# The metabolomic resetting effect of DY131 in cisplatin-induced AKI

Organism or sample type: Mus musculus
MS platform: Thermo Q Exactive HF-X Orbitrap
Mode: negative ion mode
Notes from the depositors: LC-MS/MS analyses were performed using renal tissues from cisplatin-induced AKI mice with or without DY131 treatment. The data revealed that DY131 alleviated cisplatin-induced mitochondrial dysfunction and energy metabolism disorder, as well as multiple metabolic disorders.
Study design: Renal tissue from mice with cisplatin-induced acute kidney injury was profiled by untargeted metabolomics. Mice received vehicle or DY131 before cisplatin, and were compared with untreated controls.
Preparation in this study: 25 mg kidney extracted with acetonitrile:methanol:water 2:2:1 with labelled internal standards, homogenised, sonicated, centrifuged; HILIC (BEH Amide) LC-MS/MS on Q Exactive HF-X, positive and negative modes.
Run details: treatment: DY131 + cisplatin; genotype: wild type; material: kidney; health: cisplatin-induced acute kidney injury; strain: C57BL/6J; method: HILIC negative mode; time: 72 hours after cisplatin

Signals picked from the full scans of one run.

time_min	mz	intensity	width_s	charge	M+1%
0.88	142.013	6.6e4	5	-	-
0.88	349.962	6.4e4	7	-	-
0.88	149.042	5.0e4	7	-	-
0.88	465.304	2.5e4	4	-	-
0.90	169.122	1.4e5	5	-	-
0.90	351.963	9.4e4	8	-	-
0.90	84.008	8.2e4	7	-	-
0.90	430.242	7.5e4	5	-	-
0.90	117.927	5.5e4	7	-	-
0.90	240.027	2.9e4	5	-	-
0.90	71.013	2.7e4	6	-	-
0.90	243.196	2.6e4	6	-	-
0.91	175.024	1.9e5	13	-	-
0.91	736.521	1.5e5	5	-	-
0.91	198.040	5.4e4	5	-	-
0.91	192.102	4.2e4	6	-	-
0.93	228.990	3.9e4	7	-	-
0.93	406.241	2.8e4	4	-	-
0.94	204.050	1.4e5	8	-	-
0.94	274.923	7.5e4	5	-	-
0.96	382.241	1.4e5	5	-	-
0.96	384.257	1.3e5	6	-	-
0.96	391.225	6.4e4	4	-	-
0.96	386.274	6.3e4	5	-	-
0.96	206.154	6.3e4	8	-	-
0.97	109.051	1.6e5	20	-	-
0.97	243.992	9.2e4	4	-	-
0.97	215.164	5.5e4	7	-	-
0.99	154.036	1.4e5	7	-	-
1.00	163.039	1.9e5	6	-	-
1.00	799.547	1.5e5	4	-	-
1.00	755.487	1.3e5	5	-	-
1.00	736.492	1.1e5	5	-	-
1.00	751.546	9.9e4	8	-	-
1.00	807.516	9.0e4	10	-	-
1.00	217.002	8.9e4	46	-	-
1.00	236.105	8.7e4	5	-	-
1.00	158.008	7.1e4	10	-	-
1.00	199.133	6.6e4	4	-	-
1.00	100.003	5.6e4	30	-	-
1.00	162.055	5.2e4	9	-	-
1.02	269.212	2.1e5	4	-	-
1.02	482.120	9.4e4	8	-	-
1.02	194.012	9.0e4	6	-	-
1.02	248.080	7.2e4	10	-	-
1.02	176.034	6.9e4	18	-	-
1.02	313.238	5.3e4	7	-	-
1.03	309.170	2.3e5	5	-	-
1.03	164.034	1.7e5	7	-	-
1.03	271.228	1.6e5	6	-	-
1.03	267.196	1.1e5	5	-	-
1.03	160.024	4.0e4	14	-	-
1.05	874.595	2.0e5	23	1	60
1.05	792.580	1.5e5	23	1	65
1.05	719.486	1.1e5	5	1	63
1.05	161.044	8.6e4	22	-	-
1.05	127.002	8.0e4	28	-	-
1.05	243.196	7.3e4	11	-	-
1.05	185.117	7.1e4	8	-	-
1.05	228.051	5.6e4	6	-	-
1.05	231.941	5.0e4	5	-	-
1.06	890.588	2.2e5	14	1	43
1.06	220.046	1.6e5	8	-	-
1.06	239.164	1.3e5	13	-	-
1.06	889.579	1.3e5	16	-	-
1.06	241.180	1.2e5	6	-	-
1.06	824.580	1.1e5	54	1	59
1.06	342.247	1.1e5	8	-	-
1.06	912.576	7.3e4	10	-	-
1.06	229.944	6.1e4	9	-	-
1.06	531.271	4.0e4	14	-	-
1.09	221.081	1.3e5	14	-	-
1.09	202.988	4.6e4	4	-	-
1.11	437.074	2.3e4	6	-	-
1.12	112.050	2.1e5	19	-	-
1.12	888.576	1.7e5	23	-	-
1.12	848.582	1.2e5	14	-	-
1.12	110.043	7.7e4	14	-	-
1.12	117.927	5.5e4	5	-	-
1.12	187.097	3.8e4	5	-	-
1.14	156.000	7.1e4	9	-	-
1.14	249.153	2.6e4	10	-	-
1.15	223.081	7.9e4	6	-	-
1.15	103.002	5.7e4	12	-	-
1.15	149.985	3.8e4	9	-	-
1.15	193.008	3.4e4	16	-	-
1.15	233.154	3.2e4	10	-	-
1.17	125.928	1.2e5	108	-	-
1.17	894.617	7.0e4	20	-	-
1.17	158.081	3.1e4	11	-	-
1.18	206.048	1.6e5	12	-	-
1.18	121.971	9.1e4	11	-	-
1.18	199.169	4.6e4	14	-	-
1.18	91.029	3.7e4	13	-	-
1.20	236.059	1.2e5	12	-	-
1.20	224.911	1.0e5	15	-	-
1.20	229.028	8.9e4	9	-	-
1.20	130.022	8.0e4	15	-	-
1.20	776.555	7.8e4	8	-	-
1.20	320.081	5.8e4	8	-	-
1.21	299.258	2.1e5	11	1	22
1.21	86.024	1.2e5	49	-	-
1.21	247.003	7.0e4	5	-	-
1.21	90.026	5.7e4	9	-	-
1.23	71.013	1.3e5	15	-	-
1.23	174.016	9.9e4	7	-	-
1.23	838.558	6.7e4	7	-	-
1.23	202.050	6.3e4	11	-	-
1.23	822.565	6.2e4	5	-	-
1.23	182.012	5.7e4	6	-	-
1.23	451.089	4.8e4	7	-	-
1.26	123.978	1.9e5	42	-	-
1.26	826.594	1.3e5	89	-	-
1.26	191.019	4.6e4	28	-	-
1.26	482.120	2.6e4	5	-	-
1.27	211.071	1.2e5	5	-	-
1.27	179.996	1.2e5	35	-	-
1.27	823.567	4.9e4	6	-	-
1.29	213.149	8.2e4	13	-	-
1.30	484.982	9.2e4	5	-	-
1.30	482.986	8.9e4	5	-	-
1.30	116.034	7.7e4	5	-	-
1.30	215.165	7.0e4	8	-	-
1.30	202.995	7.0e4	13	-	-
1.30	156.004	4.5e4	8	-	-
1.32	308.970	1.5e5	8	-	-
1.32	374.982	1.0e5	8	-	-
1.32	393.986	3.8e4	4	-	-
1.33	310.967	1.3e5	8	-	-
1.36	344.946	1.6e5	9	-	-
1.36	272.060	1.2e5	14	-	-
1.36	348.940	9.8e4	8	-	-
1.36	920.613	8.6e4	5	-	-
1.38	346.944	1.9e5	7	-	-
1.38	892.574	1.7e5	4	-	-
1.38	424.991	1.2e5	6	-	-
1.38	93.008	7.0e4	27	-	-
1.38	928.617	6.6e4	4	-	-
1.39	105.018	8.7e4	18	-	-
1.41	192.033	7.7e4	8	-	-
1.41	156.000	5.3e4	8	-	-
1.42	238.075	2.3e5	14	-	-
1.42	312.171	6.2e4	8	-	-
1.44	78.918	4.5e4	8	-	-
1.45	838.560	7.7e4	8	-	-
1.47	776.558	6.8e4	6	-	-
1.47	90.026	6.0e4	15	-	-
1.48	136.942	1.5e5	60	-	-
1.48	825.581	5.2e4	7	-	-
1.50	892.607	2.0e5	31	1	45
1.50	156.990	8.9e4	43	-	-
1.50	158.910	2.7e4	6	-	-
1.51	179.055	7.2e4	15	-	-
1.51	357.107	6.1e4	10	-	-
1.51	110.043	5.1e4	9	-	-
1.51	215.013	2.4e4	6	-	-
1.53	308.099	2.3e5	9	-	-
1.53	258.044	6.8e4	11	-	-
1.53	233.154	3.0e4	5	-	-
1.53	216.014	2.5e4	6	-	-
1.54	269.992	2.8e4	8	-	-
1.56	211.047	6.0e4	11	-	-
1.56	107.035	4.9e4	9	-	-
1.56	878.622	4.3e4	16	-	-
1.59	296.081	1.9e5	12	-	-
1.59	135.049	1.5e5	10	-	-
1.59	277.059	6.1e4	5	-	-
1.59	168.040	3.4e4	5	-	-
1.60	178.050	2.1e5	25	-	-
1.60	152.985	6.9e4	8	-	-
1.60	183.102	4.9e4	14	-	-
1.62	297.152	1.8e5	43	-	-
1.62	531.271	1.3e5	31	-	-
1.62	138.969	1.2e5	101	-	-
1.62	698.511	1.1e5	8	-	-
1.62	127.002	9.9e4	23	-	-
1.62	213.016	6.2e4	17	-	-
1.62	219.014	6.2e4	10	-	-
1.62	162.019	5.9e4	12	-	-
1.62	339.199	4.9e4	19	-	-
1.62	384.255	4.4e4	9	-	-
1.62	359.186	3.6e4	5	-	-
1.62	358.242	3.2e4	10	-	-
1.63	149.044	2.2e5	20	-	-
1.63	309.170	2.2e5	14	-	-
1.63	509.289	2.2e5	43	-	-
1.63	742.538	2.1e5	8	-	-
1.63	736.493	1.9e5	8	-	-
1.63	191.019	1.8e5	24	-	-
1.63	237.061	1.6e5	20	-	-
1.63	144.029	1.4e5	17	-	-
1.63	83.012	1.3e5	5	-	-
1.63	126.030	1.2e5	87	-	-
1.63	351.056	9.8e4	6	-	-
1.63	227.201	9.3e4	8	-	-
1.63	253.217	9.0e4	8	-	-
1.63	100.003	8.0e4	10	-	-
1.63	96.959	7.3e4	20	-	-
1.63	185.154	5.2e4	5	-	-
1.63	215.164	4.0e4	9	-	-
1.65	303.232	1.9e5	9	-	-
1.65	154.036	1.2e5	10	-	-
1.65	121.991	1.1e5	13	-	-
1.65	409.272	1.1e5	11	-	-
1.65	373.295	1.1e5	11	-	-
1.65	208.007	6.7e4	11	-	-
1.65	700.527	6.6e4	10	-	-
1.66	347.025	8.0e4	8	-	-
1.66	165.054	6.9e4	6	-	-
1.66	329.175	4.6e4	7	-	-
1.68	164.020	1.9e5	66	-	-
1.68	741.524	1.4e5	11	-	-
1.68	293.175	1.1e5	13	-	-
1.68	116.034	9.1e4	79	-	-
1.68	510.292	6.4e4	32	-	-
1.68	312.171	5.8e4	75	-	-
1.69	187.133	1.6e5	13	-	-
1.69	192.033	1.4e5	9	-	-
1.69	251.016	1.0e5	9	-	-
1.69	720.495	5.9e4	10	-	-
1.69	214.017	4.8e4	5	-	-
1.71	848.580	7.3e4	7	-	-
1.71	309.045	4.9e4	5	-	-
1.74	179.055	6.3e4	34	-	-
1.74	294.046	4.8e4	10	-	-
1.74	160.024	4.5e4	19	-	-
1.74	239.077	4.0e4	13	-	-
1.74	169.086	3.4e4	5	-	-
1.77	224.059	3.6e4	6	-	-
1.80	122.023	7.8e4	19	-	-
1.80	97.040	6.6e4	20	-	-
1.80	173.117	4.4e4	15	-	-
1.80	825.582	4.2e4	17	-	-
1.80	149.985	3.1e4	6	-	-
1.80	240.000	2.4e4	10	-	-
1.83	329.030	3.5e4	12	-	-
1.84	244.137	1.5e5	27	-	-
1.84	166.993	1.5e5	98	-	-
1.84	331.078	8.0e4	5	-	-
1.84	822.566	4.1e4	12	-	-
1.86	870.615	6.0e4	38	-	-
1.86	93.008	5.9e4	54	-	-
1.86	327.181	5.1e4	4	-	-
1.86	158.081	3.0e4	13	-	-
1.88	184.061	1.2e5	8	-	-
1.88	117.927	4.7e4	16	-	-
1.88	828.608	3.4e4	9	-	-
1.88	219.175	3.0e4	5	-	-
1.88	278.987	3.0e4	13	-	-
1.89	112.050	1.9e5	27	-	-
1.89	838.559	9.2e4	25	-	-
1.89	170.996	7.0e4	6	-	-
1.89	94.029	6.7e4	20	-	-
1.91	326.187	3.2e4	20	-	-
1.91	162.040	3.0e4	10	-	-
1.92	437.074	5.8e4	12	-	-
1.92	194.012	2.7e4	10	-	-
1.94	133.049	2.0e5	20	-	-
1.94	187.036	5.8e4	9	-	-
1.98	207.024	1.5e5	40	-	-
1.98	96.008	1.3e5	57	-	-
1.98	279.101	7.8e4	16	-	-
1.98	228.990	3.2e4	15	-	-
2.00	327.233	5.8e4	10	-	-
2.01	158.910	3.2e4	18	-	-
2.01	280.236	2.9e4	8	-	-
2.03	225.149	9.1e4	75	-	-
2.03	142.050	5.7e4	18	-	-
2.03	195.086	4.1e4	5	-	-
2.04	206.031	2.0e5	30	-	-
2.04	508.275	1.1e5	43	-	-
2.04	233.154	3.6e4	23	-	-
2.04	208.984	3.0e4	8	-	-
2.06	180.033	1.7e5	11	-	-
2.06	827.598	6.6e4	35	-	-
2.06	185.081	3.4e4	13	-	-
2.06	219.175	3.1e4	9	-	-
2.06	90.026	3.0e4	23	-	-
2.07	149.968	7.0e4	28	-	-
2.07	814.559	4.6e4	8	-	-
2.07	221.154	2.3e4	9	-	-
2.09	846.614	1.0e5	9	-	-
2.10	736.493	1.1e5	30	-	-
2.10	165.054	1.0e5	15	-	-
2.12	213.112	6.3e4	18	-	-
2.12	230.121	4.3e4	15	-	-
2.13	265.074	3.7e4	27	-	-
2.13	199.169	3.4e4	8	-	-
2.13	249.153	3.1e4	6	-	-
2.15	124.006	2.2e5	11	-	-
2.15	109.941	6.0e4	34	-	-
2.15	278.987	3.5e4	11	-	-
2.15	186.076	2.6e4	7	-	-
2.16	218.067	2.3e4	5	-	-
2.18	165.018	9.3e4	16	-	-
2.18	100.003	5.5e4	6	-	-
2.18	118.013	5.4e4	21	-	-
2.18	103.980	4.9e4	21	-	-
2.19	215.041	9.4e4	9	-	-
2.19	192.052	4.5e4	5	-	-
2.21	172.035	1.7e5	9	-	-
2.21	149.044	1.6e5	9	-	-
2.21	364.052	4.6e4	8	-	-
2.22	178.050	7.2e4	6	-	-
2.22	306.065	3.0e4	5	-	-
2.24	173.117	5.4e4	12	-	-
2.25	278.052	2.1e5	13	-	-
2.25	768.544	1.6e5	21	-	-
2.25	93.972	9.9e4	16	-	-
2.25	249.062	3.9e4	7	-	-
2.25	169.011	3.7e4	14	-	-
2.27	845.610	2.3e5	44	-	-
2.27	80.964	8.6e4	32	-	-
2.28	83.024	1.5e5	60	-	-
2.28	275.051	6.5e4	24	-	-
2.28	698.512	6.0e4	19	-	-
2.30	843.594	2.4e5	44	-	-
2.30	279.035	9.4e4	11	-	-
2.30	127.002	4.6e4	9	-	-
2.30	72.008	3.5e4	32	-	-
2.33	261.025	5.8e4	18	-	-
2.33	179.996	3.3e4	14	-	-
2.34	142.050	4.4e4	10	-	-
2.36	802.595	1.3e5	28	-	-
2.36	265.056	7.3e4	16	-	-
2.36	804.611	6.6e4	14	-	-
2.36	744.551	4.3e4	5	-	-
2.36	199.169	4.0e4	11	-	-
2.37	130.013	1.2e5	42	-	-
2.37	191.978	9.2e4	12	-	-
2.37	814.559	6.6e4	10	-	-
2.39	846.620	1.1e5	16	-	-
2.39	351.056	2.6e4	9	-	-
2.40	743.543	7.9e4	21	-	-
2.40	283.083	5.5e4	31	-	-
2.40	324.077	4.7e4	28	-	-
2.42	741.526	1.4e5	32	-	-
2.42	790.563	9.5e4	15	-	-
2.42	125.034	8.8e4	20	-	-
2.42	700.527	7.1e4	32	-	-
2.42	803.601	5.5e4	14	-	-
2.42	233.154	3.6e4	16	-	-
2.42	91.029	2.5e4	8	-	-
2.43	143.107	9.7e4	39	-	-
2.43	206.154	5.3e4	54	-	-
2.43	100.003	4.8e4	15	-	-
2.43	476.278	4.5e4	25	-	-
2.43	103.980	4.3e4	12	-	-
2.43	347.025	2.9e4	15	-	-
2.43	930.570	2.8e4	22	-	-
2.45	742.538	1.9e5	30	-	-
2.45	468.859	1.0e5	13	-	-
2.45	474.850	7.5e4	12	-	-
2.45	156.066	5.7e4	8	-	-
2.45	241.072	2.3e4	8	-	-
2.47	187.097	3.7e4	12	-	-
2.47	153.029	2.8e4	9	-	-
2.48	147.029	2.4e5	44	-	-
2.50	112.050	2.1e5	33	-	-
2.50	470.855	2.1e5	13	-	-
2.50	472.852	1.6e5	13	-	-
2.50	182.012	1.0e5	6	-	-
2.50	744.551	4.5e4	5	-	-
2.50	364.052	4.5e4	18	-	-
2.51	97.039	7.1e4	8	-	-
2.51	469.100	3.6e4	9	-	-
2.51	718.538	3.5e4	9	-	-
2.51	258.025	3.2e4	13	-	-
2.53	226.012	1.6e5	36	-	-
2.53	714.506	1.6e5	21	1	49
2.53	96.959	7.6e4	9	-	-
2.53	253.031	7.1e4	30	-	-
2.53	716.521	6.4e4	20	-	-
2.53	276.036	5.3e4	21	-	-
2.53	339.199	5.0e4	11	-	-
2.53	214.108	4.1e4	18	-	-
2.53	158.910	2.6e4	9	-	-
2.54	254.015	1.0e5	15	-	-
2.54	162.040	4.8e4	34	-	-
2.54	169.016	4.6e4	5	-	-
2.54	234.975	2.7e4	10	-	-
2.56	156.990	1.3e5	45	-	-
2.56	248.080	8.8e4	10	-	-
2.56	251.078	7.3e4	7	-	-
2.56	437.074	6.1e4	19	-	-
2.56	228.992	5.1e4	9	-	-
2.56	196.010	3.3e4	14	-	-
2.57	257.077	2.0e5	6	-	-
2.57	109.941	5.3e4	5	-	-
2.57	215.013	3.4e4	8	-	-
2.59	226.996	1.4e5	16	-	-
2.59	784.520	1.0e5	18	-	-
2.59	330.047	6.4e4	18	-	-
2.59	723.979	5.6e4	15	-	-
2.59	192.050	4.7e4	6	-	-
2.60	71.013	2.4e5	10	-	-
2.60	202.090	1.4e5	11	-	-
2.60	121.998	1.3e5	5	-	-
2.60	139.001	1.1e5	5	-	-
2.60	84.008	1.1e5	33	-	-
